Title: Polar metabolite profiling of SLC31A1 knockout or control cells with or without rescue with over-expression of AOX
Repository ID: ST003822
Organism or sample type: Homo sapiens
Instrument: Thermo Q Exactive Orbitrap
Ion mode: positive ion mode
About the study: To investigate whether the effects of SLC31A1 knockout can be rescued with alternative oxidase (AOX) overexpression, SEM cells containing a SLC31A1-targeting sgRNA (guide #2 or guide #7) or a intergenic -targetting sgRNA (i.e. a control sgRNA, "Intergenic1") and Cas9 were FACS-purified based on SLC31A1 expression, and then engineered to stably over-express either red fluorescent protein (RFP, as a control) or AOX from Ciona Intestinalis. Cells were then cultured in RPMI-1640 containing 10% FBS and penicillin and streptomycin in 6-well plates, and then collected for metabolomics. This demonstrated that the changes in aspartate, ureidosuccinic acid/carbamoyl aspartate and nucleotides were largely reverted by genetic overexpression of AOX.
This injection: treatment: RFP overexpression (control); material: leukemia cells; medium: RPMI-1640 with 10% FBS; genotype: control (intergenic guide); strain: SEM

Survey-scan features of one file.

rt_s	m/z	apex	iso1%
477	186.096	2.9e5	-
477	376.134	2.4e5	-
477	271.093	2.0e5	-
477	471.113	1.7e5	-
477	326.088	1.6e5	-
477	364.097	1.5e5	-
477	205.191	1.5e5	-
477	169.061	1.3e5	-
477	154.044	1.0e5	-
477	336.103	1.0e5	-
477	360.139	8.8e4	-
477	158.081	8.6e4	-
477	363.139	7.5e4	-
477	274.092	7.4e4	-
477	89.071	6.5e4	-
477	374.106	6.4e4	-
477	241.082	6.0e4	-
478	191.982	2.2e5	-
478	302.052	1.2e5	-
478	335.097	1.2e5	-
478	140.071	8.9e4	-
478	600.139	8.1e4	-
480	173.021	2.2e5	-
480	582.127	1.1e5	-
480	150.066	9.8e4	-
480	319.112	8.6e4	-
480	320.097	7.9e4	-
480	286.103	7.7e4	-
480	346.112	6.6e4	-
480	322.112	6.6e4	-
480	291.118	6.2e4	-
481	392.118	4.0e5	-
481	566.133	3.9e5	26
481	336.052	3.7e5	-
481	810.128	3.4e5	26
481	444.055	3.1e5	-
481	430.090	3.1e5	-
481	195.061	2.7e5	-
481	359.107	2.6e5	-
481	707.070	2.5e5	-
481	159.076	2.2e5	-
481	366.114	2.2e5	-
481	214.032	2.1e5	-
481	497.059	2.0e5	-
481	494.150	2.0e5	-
481	285.046	2.0e5	-
481	227.103	1.8e5	-
481	160.024	1.8e5	-
481	127.050	1.6e5	-
481	721.050	1.6e5	-
481	98.984	1.4e5	-
481	178.035	1.2e5	-
481	334.112	1.1e5	-
481	285.013	1.0e5	-
481	264.107	1.0e5	-
481	503.051	9.8e4	-
481	356.108	9.3e4	-
481	352.123	8.9e4	-
481	133.069	8.4e4	-
481	200.017	7.0e4	-
481	276.118	6.9e4	-
481	228.098	6.8e4	-
481	413.047	6.8e4	-
483	446.052	3.9e5	-
483	454.118	3.6e5	-
483	499.056	3.0e5	-
483	215.055	2.9e5	-
483	304.113	2.7e5	-
483	260.076	2.7e5	-
483	336.072	2.6e5	-
483	342.043	2.4e5	-
483	448.049	2.4e5	-
483	179.041	2.1e5	-
483	112.039	2.0e5	-
483	501.054	2.0e5	-
483	185.044	2.0e5	-
483	362.107	1.9e5	-
483	208.045	1.9e5	-
483	177.043	1.8e5	-
483	129.066	1.8e5	-
483	167.034	1.7e5	-
483	391.052	1.7e5	-
483	442.058	1.7e5	-
483	393.049	1.6e5	-
483	146.045	1.5e5	-
483	245.113	1.5e5	-
483	283.049	1.4e5	-
483	602.156	1.4e5	-
483	357.139	1.3e5	-
483	199.071	1.3e5	-
483	399.087	1.1e5	-
483	79.229	1.0e5	-
483	287.076	9.9e4	-
483	194.085	9.8e4	-
483	85.028	9.6e4	-
483	139.039	9.5e4	-
483	554.132	9.5e4	-
483	297.069	9.2e4	-
483	203.075	8.7e4	-
483	171.040	8.5e4	-
